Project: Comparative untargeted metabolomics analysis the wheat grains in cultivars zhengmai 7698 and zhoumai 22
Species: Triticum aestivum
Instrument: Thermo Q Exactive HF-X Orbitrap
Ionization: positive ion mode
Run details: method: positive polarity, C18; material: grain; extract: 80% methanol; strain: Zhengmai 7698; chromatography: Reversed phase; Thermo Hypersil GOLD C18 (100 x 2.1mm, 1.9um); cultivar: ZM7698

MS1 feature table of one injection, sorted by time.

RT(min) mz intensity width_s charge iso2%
10.53 436.2347 5.2e6 6 - -
10.53 876.8000 4.3e6 5 1 -
10.53 504.4461 3.8e6 20 - -
10.53 651.5345 3.6e6 3 - -
10.53 384.2190 3.6e6 4 - -
10.53 770.8508 3.3e6 6 - -
10.54 374.2640 2.4e7 6 1 -
10.54 664.5843 1.6e7 5 1 -
10.54 540.5352 1.6e7 5 1 -
10.54 400.2737 1.5e7 6 1 -
10.54 288.9218 1.4e7 9 - -
10.54 838.8376 3.3e6 5 - -
10.55 707.1686 2.5e7 6 1 45
10.55 322.2515 7.2e6 8 - -
10.55 185.1149 5.9e6 41 - -
10.55 416.3212 5.0e6 5 - -
10.55 316.3213 3.6e6 6 - -
10.56 634.8757 6.5e6 7 - -
10.56 466.5338 5.9e6 5 - -
10.57 306.3032 1.6e7 5 - -
10.57 306.3155 1.2e7 5 - -
10.57 702.2126 3.3e6 5 - -
10.58 718.6467 2.0e7 6 1 14
10.58 467.2441 1.3e7 5 1 -
10.58 929.2245 6.0e6 8 1 59
10.59 451.3182 8.6e6 5 1 -
10.59 614.3405 4.2e6 6 - -
10.60 573.4879 1.2e7 13 1 -
10.60 163.0390 1.1e7 8 - -
10.60 696.5533 5.6e6 5 1 -
10.60 301.0755 5.6e6 41 - -
10.60 306.2378 4.9e6 3 - -
10.60 487.2792 4.6e6 6 - -
10.60 986.2339 4.5e6 17 - -
10.60 495.3082 4.3e6 6 - -
10.60 551.5030 4.1e6 15 - -
10.60 677.5322 4.0e6 8 - -
10.60 604.4973 3.3e6 4 - -
10.61 744.5496 1.6e7 23 - -
10.61 391.2843 1.4e7 5 1 -
